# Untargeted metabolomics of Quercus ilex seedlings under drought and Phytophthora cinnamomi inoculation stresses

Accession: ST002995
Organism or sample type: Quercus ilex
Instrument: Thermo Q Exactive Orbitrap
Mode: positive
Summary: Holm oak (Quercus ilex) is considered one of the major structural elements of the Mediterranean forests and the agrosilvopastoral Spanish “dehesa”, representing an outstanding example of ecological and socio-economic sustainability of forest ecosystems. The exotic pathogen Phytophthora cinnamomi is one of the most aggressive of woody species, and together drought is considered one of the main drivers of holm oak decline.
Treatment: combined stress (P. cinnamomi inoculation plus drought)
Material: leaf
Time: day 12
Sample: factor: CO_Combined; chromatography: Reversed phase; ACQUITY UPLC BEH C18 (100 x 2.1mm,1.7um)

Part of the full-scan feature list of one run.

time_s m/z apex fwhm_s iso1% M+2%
557 191.085 5.4e6 3 14 -
557 277.119 2.3e6 3 19 -
557 162.991 2.5e6 193 - -
558 221.151 1.8e6 2 - -
559 367.281 3.0e6 3 24 -
559 303.195 2.0e6 2 21 -
561 351.286 8.3e6 3 21 2
561 391.245 1.0e7 2 23 3
562 289.177 1.9e6 3 16 -
562 249.185 1.6e6 3 18 -
562 313.213 4.8e6 2 23 -
563 242.284 6.7e6 3 18 -
563 301.213 1.4e6 7 - -
564 289.153 3.7e6 2 13 -
564 267.171 1.8e6 2 13 -
565 317.114 1.9e6 3 16 -
566 228.268 3.8e6 3 18 -
566 291.229 1.4e6 3 19 -
567 363.250 2.0e6 2 23 -
567 305.211 9.0e6 2 20 -
567 361.177 1.6e6 2 20 -
568 91.054 2.3e6 2 - -
568 351.099 8.1e6 3 21 6
568 647.261 2.1e6 2 38 -
568 289.153 1.6e6 2 - -
568 397.095 1.4e6 3 22 -
569 318.240 5.3e6 5 18 -
569 296.258 1.4e6 3 23 -
569 281.172 4.9e6 2 16 -
570 613.276 3.5e6 3 34 10
570 316.284 3.4e6 3 21 -
570 337.234 1.6e6 3 - -
570 259.190 1.4e6 3 - -
570 363.111 9.0e6 3 17 3
570 338.232 5.3e6 3 22 -
570 310.235 5.0e6 3 18 -
570 369.128 3.5e6 3 22 -
570 324.216 3.3e6 3 21 -
570 395.137 3.2e6 2 24 -
570 288.253 2.9e6 2 17 -
570 121.028 2.3e6 3 - -
570 310.200 1.9e6 4 15 -
570 588.386 1.5e6 2 37 -
571 317.114 1.1e7 3 19 7
572 374.326 1.9e6 3 27 -
573 315.193 1.9e6 4 22 -
575 383.203 3.6e6 3 20 -
575 295.167 1.8e6 2 19 -
575 320.256 4.2e6 3 18 -
576 200.201 1.2e7 2 15 -
576 222.182 1.0e7 2 13 -
577 293.208 4.1e6 3 17 -
578 285.242 1.6e6 3 18 -
581 318.240 4.5e6 5 18 -
582 431.255 2.6e6 2 29 -
582 647.339 1.6e6 5 37 -
582 235.166 1.5e6 2 - -
582 324.215 2.4e6 3 17 -
582 318.300 1.6e6 2 23 -
582 365.266 3.9e6 2 21 -
582 401.242 1.9e6 2 26 28
584 320.256 7.2e6 3 21 -
584 310.237 6.9e6 2 19 -
584 149.023 6.6e6 19 - -
584 107.049 2.2e6 2 - -
584 280.263 2.0e6 3 24 -
584 290.232 2.9e6 2 15 -
584 331.167 2.0e6 2 22 -
584 495.344 1.6e6 3 30 -
585 311.161 2.3e6 2 18 -
585 231.159 2.0e6 3 15 -
586 269.208 1.1e7 2 14 -
586 224.056 2.9e6 2 11 10
588 295.225 1.5e6 7 - -
588 199.169 3.1e6 2 14 -
588 111.117 1.6e6 2 - -
588 304.248 1.5e6 2 - -
588 318.240 1.5e6 2 21 -
588 371.240 1.4e6 3 - -
588 311.126 1.9e6 2 15 -
589 313.234 3.5e6 2 18 -
589 284.331 4.9e6 3 16 -
589 310.168 1.9e6 2 17 -
589 264.172 1.5e6 2 22 -
589 324.214 3.3e6 2 20 -
589 317.208 1.8e6 3 19 -
589 315.156 3.0e6 3 22 -
590 497.359 4.0e6 2 32 -
590 357.261 2.2e6 2 23 -
590 319.224 3.9e6 3 18 -
590 279.231 2.1e6 3 22 -
591 320.256 3.3e6 2 19 -
591 401.287 2.0e6 2 24 -
592 309.203 6.0e6 2 17 -
592 269.208 2.0e6 2 15 -
592 395.276 1.7e6 3 23 -
592 445.313 1.5e6 3 29 -
593 425.214 6.6e6 2 22 4
594 499.375 2.6e6 3 38 -
594 647.339 1.9e6 3 39 -
595 694.400 6.2e6 2 41 9
595 393.308 4.1e6 2 24 -
595 497.310 3.3e6 2 32 -
595 335.257 3.2e6 2 20 -
595 350.175 3.2e6 2 39 -
595 371.326 2.7e6 2 26 -
595 261.221 2.2e6 2 21 -
595 77.705 2.1e6 1 - -
595 659.363 2.1e6 2 34 -
595 677.374 2.0e6 2 32 -
595 77.704 1.8e6 2 - -
595 767.343 1.5e6 2 34 -
595 367.150 1.4e6 2 44 -
595 761.326 2.0e6 2 42 -
595 405.260 1.8e6 3 26 -
595 242.284 1.7e6 3 17 -
596 335.219 2.2e6 2 19 -
596 449.287 1.7e6 2 25 -
596 322.271 3.4e6 2 20 -
597 493.313 1.7e6 2 26 -
597 394.329 2.2e6 2 29 -
597 107.049 1.0e7 2 8 -
597 195.101 5.1e6 2 12 -
597 251.164 4.0e6 2 17 -
597 149.059 2.2e6 2 - -
598 345.182 6.1e6 2 21 9
598 338.268 2.0e6 2 22 -
598 391.179 1.6e6 2 21 -
598 483.380 2.5e6 2 32 -
599 325.162 2.7e6 2 12 -
599 499.375 2.2e6 3 27 -
599 591.271 5.8e6 4 38 10
600 397.292 6.6e6 3 24 -
600 320.256 4.3e6 3 20 -
600 278.639 3.5e6 2 29 -
600 518.323 8.2e6 2 27 6
600 540.305 4.6e6 2 29 -
600 104.107 3.4e6 3 - -
600 250.141 2.3e6 2 13 -
600 761.326 1.7e6 2 36 -
601 694.400 5.5e6 2 35 10
601 261.221 2.8e6 2 22 -
601 350.175 2.1e6 2 43 -
601 77.705 1.8e6 1 - -
601 249.182 1.7e6 3 - -
601 335.257 1.6e6 2 30 -
601 515.321 1.5e6 2 33 -
601 322.271 3.4e6 2 19 -
601 476.276 2.4e6 2 25 -
601 725.365 1.7e6 2 55 -
601 77.704 1.5e6 1 - -
602 281.247 1.2e7 2 19 -
602 299.258 5.5e6 2 17 -
602 428.373 2.4e6 2 28 -
602 140.068 2.3e6 33 - -
602 337.204 2.3e6 2 23 -
602 263.237 1.7e6 2 - -
602 307.260 3.0e6 2 23 -
602 319.224 1.6e6 5 18 -
602 343.222 1.5e6 2 22 -
603 228.232 1.4e6 3 - -
603 274.214 3.1e6 3 17 -
603 194.115 3.1e6 2 9 -
604 599.273 4.1e6 2 28 7
605 532.347 9.8e6 2 30 7
605 497.310 6.6e6 2 28 5
605 553.276 5.0e6 3 32 8
605 335.257 4.8e6 2 22 -
605 261.221 3.3e6 2 16 10
605 605.290 2.5e6 2 33 -
605 534.294 1.9e6 2 59 -
605 269.149 1.4e6 2 40 -
605 497.360 2.4e6 8 32 -
605 341.304 2.0e6 2 23 -
605 363.286 8.2e6 2 23 -
605 262.214 2.1e6 3 15 -
605 240.232 1.7e6 3 18 -
606 483.380 3.5e6 3 34 -
606 518.323 1.3e7 2 29 5
606 540.305 7.0e6 2 31 6
606 278.639 6.5e6 2 30 -
606 394.329 2.8e6 2 25 -
606 371.162 1.5e6 12 23 -
607 321.239 4.2e6 3 19 -
607 476.276 3.7e6 2 24 -
607 338.266 2.5e6 2 21 -
607 257.615 1.6e6 2 25 -
607 498.258 1.6e6 2 24 -
608 125.986 9.3e6 83 - -
608 250.214 3.3e6 2 19 -
608 228.232 2.6e6 2 18 -
610 359.172 5.8e6 2 36 -
610 312.362 5.3e6 3 23 -
610 423.273 1.7e6 5 25 -
610 495.344 7.8e6 3 29 -
610 553.277 5.5e6 2 30 7
610 355.284 4.7e6 2 21 -
610 605.290 2.6e6 2 31 -
610 515.321 2.0e6 2 30 -
610 534.294 2.0e6 2 62 -
610 696.416 1.6e6 2 32 -
610 497.310 1.5e6 2 26 -
610 473.362 1.4e6 2 26 -
610 263.237 1.4e6 2 - -
610 532.347 1.2e7 2 31 6
610 599.273 4.4e6 2 27 -
610 261.221 4.3e6 2 17 -
610 335.257 2.5e6 2 26 -
610 345.239 3.2e6 3 21 -
612 463.266 1.2e7 5 25 4
612 323.255 5.7e6 2 19 -
612 283.263 2.4e6 3 19 -
612 739.381 2.6e6 2 47 -
612 477.438 4.8e6 1 29 -
612 312.184 4.5e6 2 18 -
612 266.188 2.4e6 2 19 -
613 90.976 7.5e6 43 - -
613 381.276 6.6e6 2 28 -
614 172.133 4.2e6 2 9 -
614 194.115 2.2e6 2 - -
614 368.219 2.1e6 2 21 -
614 270.315 3.4e6 2 18 -
614 316.203 5.8e6 5 24 8
614 362.200 2.2e6 3 21 -
614 261.221 2.0e6 5 18 14
615 520.339 3.0e6 2 30 -
615 104.107 2.2e6 2 - -
615 262.214 1.9e6 2 14 -
615 542.321 1.7e6 2 29 -
615 240.232 1.5e6 2 - -
615 359.172 4.7e6 2 42 -
615 355.284 4.0e6 2 21 -
615 384.193 2.6e6 2 26 -
615 279.647 1.7e6 2 30 -
615 263.237 1.5e6 2 - -
616 430.388 4.8e6 2 28 -
616 297.240 2.8e6 4 16 -
616 478.292 2.3e6 2 23 -
616 369.276 1.9e6 3 26 -
616 477.333 6.7e6 2 34 -
617 263.198 1.7e6 2 - -
617 455.351 1.4e6 2 35 -
617 497.359 7.1e6 2 31 4
617 341.266 6.4e6 3 20 -
617 380.337 1.8e6 3 21 -
617 385.292 9.5e6 3 22 3
618 429.318 9.9e6 3 26 4
618 468.389 2.2e6 3 32 -
618 424.362 1.8e6 3 19 -
618 473.344 6.8e6 3 27 6
618 517.370 3.9e6 4 30 -
618 353.268 2.8e6 2 29 -
618 512.415 2.2e6 3 25 -
618 391.224 1.7e6 2 - -
619 278.145 5.5e6 2 26 -
619 561.396 2.3e6 4 36 -
619 172.133 7.8e6 2 10 -
619 355.282 6.8e6 3 21 -
619 194.115 5.5e6 2 9 -
619 321.239 2.0e6 6 18 -
619 165.112 1.8e6 2 - -
619 368.219 1.8e6 2 - -
619 187.133 1.6e6 2 - -
619 263.236 1.5e6 2 - -
619 210.110 1.4e6 2 - -
619 534.363 1.4e6 2 32 -
619 292.203 6.5e6 3 20 8
619 507.488 5.3e6 2 39 -
619 237.221 3.4e6 2 18 -
619 344.217 2.8e6 2 19 -
619 188.128 2.1e6 2 - -
619 285.290 1.7e6 2 - -
619 299.305 1.6e6 2 - -
619 554.381 1.4e6 2 34 -
619 109.101 1.4e6 3 - -
619 322.222 1.4e6 2 - -
620 677.371 1.3e7 2 32 7
620 104.107 9.5e6 2 6 -
620 520.339 6.9e6 2 31 5
620 347.172 5.1e6 2 36 -
620 542.321 4.1e6 2 25 -
620 279.647 4.1e6 2 22 -
620 331.284 2.9e6 2 19 -
620 313.273 2.2e6 2 25 -
621 575.412 1.7e6 6 - -
621 333.239 3.6e6 5 23 -
621 478.292 2.7e6 2 27 -
621 302.245 2.3e6 2 - -
621 258.623 1.4e6 2 - -
622 313.177 3.8e6 2 25 -
622 277.213 2.0e6 2 - -
622 326.200 1.4e6 3 - -
622 391.224 3.7e6 2 21 -
622 325.234 3.6e6 2 23 -
622 437.220 2.4e6 2 24 -
622 353.268 5.4e6 2 23 -
622 370.295 2.1e6 2 21 -
623 253.213 7.5e6 2 15 -
623 425.287 3.3e6 2 26 -
623 367.281 3.1e6 4 22 -
623 609.339 1.6e6 2 46 -
623 263.237 2.0e6 2 15 -
624 376.318 6.8e6 2 24 -
624 374.302 5.4e6 2 24 -
624 278.145 4.4e6 2 31 -
624 534.363 1.4e6 3 34 -
624 336.326 1.7e6 2 24 -
624 275.258 2.9e6 2 17 -
625 315.253 3.3e6 2 21 -
625 335.255 2.7e6 5 22 -
625 385.292 1.1e7 2 21 -
625 497.359 1.1e7 2 32 5
625 429.318 9.1e6 2 24 -
625 347.172 6.8e6 2 31 -
625 331.284 4.9e6 2 18 -
625 313.273 2.1e6 2 19 -
625 703.386 1.9e6 2 35 -
625 649.449 1.6e6 2 32 -
626 473.344 6.6e6 2 26 -
626 517.370 4.3e6 2 29 -
626 561.396 3.3e6 2 28 -
626 465.282 3.0e6 4 24 -
626 605.422 2.2e6 2 34 -
626 468.389 1.6e6 2 27 -
626 512.415 1.5e6 2 32 -
626 556.441 1.4e6 2 38 -
626 679.417 3.5e6 2 47 12
626 149.023 2.6e6 3 - -
627 242.247 1.1e7 2 16 -
627 309.239 1.8e6 2 16 -
627 357.203 4.3e6 3 22 -
627 267.229 1.4e6 3 - -
628 90.976 9.5e6 17 - -
628 425.377 5.3e6 2 33 -
628 149.023 3.4e6 9 - -
628 491.297 1.6e6 2 - -
628 245.226 4.4e6 2 18 -
628 438.219 1.9e6 2 - -
628 184.169 1.5e6 3 - -
628 581.501 1.1e7 2 40 9
628 559.519 1.0e7 2 44 7
628 370.232 7.7e6 2 21 -
628 311.305 3.6e6 2 24 -
628 348.238 3.4e6 2 23 11
628 325.321 3.3e6 2 31 -
628 339.337 2.3e6 2 - -
628 432.203 1.9e6 2 32 -
628 299.237 1.7e6 1 - -
628 75.560 1.6e6 2 - -
629 311.255 8.5e6 3 18 -
629 580.396 2.1e6 3 42 -
629 829.506 4.1e6 2 47 14
629 515.318 3.9e6 2 31 -
630 350.326 1.5e6 4 27 -
630 522.355 6.2e6 2 27 -
630 531.386 5.3e6 4 33 -
630 544.336 4.0e6 2 31 -
630 280.655 3.7e6 2 28 -
630 394.352 3.2e6 4 23 -
630 575.412 3.2e6 4 35 -
630 703.386 2.4e6 2 35 -
630 438.378 2.4e6 3 30 -
630 377.325 1.8e6 4 25 -
630 351.250 1.7e6 4 - -
630 619.438 1.6e6 5 37 -
630 487.360 1.1e7 3 25 6
630 277.213 3.3e6 2 17 -
630 482.404 2.9e6 3 27 -
630 526.430 2.0e6 4 35 -
631 497.359 3.4e6 3 40 -
631 326.245 1.4e6 6 - -
631 496.339 1.2e7 2 25 5
631 518.321 7.9e6 2 24 4
631 267.647 5.7e6 2 27 -
631 377.266 1.1e7 2 21 -
631 349.271 7.6e6 2 23 -
632 327.289 2.0e6 2 18 -
632 454.292 1.7e6 3 25 -
632 306.219 1.6e6 3 - -
632 346.331 2.8e6 2 - -
632 616.527 2.2e6 2 35 -
632 399.241 8.4e6 2 22 -
632 315.289 5.3e6 2 21 -
632 405.258 5.1e6 2 21 -
632 265.252 4.0e6 2 21 -
632 651.552 2.8e6 2 43 -
632 604.527 2.4e6 2 41 -
632 352.215 2.2e6 2 25 -
632 360.347 1.7e6 2 28 -
632 332.315 1.7e6 2 - -
632 325.235 1.5e6 3 - -
633 353.245 8.6e6 3 20 6
633 501.354 6.3e6 3 33 -
633 615.422 1.7e6 3 45 -
633 441.372 1.0e7 2 33 7
633 423.361 2.9e6 2 33 -
633 505.253 1.6e6 3 20 -
634 541.334 7.5e6 2 28 15
634 337.307 1.1e7 2 21 -
634 515.318 6.7e6 2 29 5
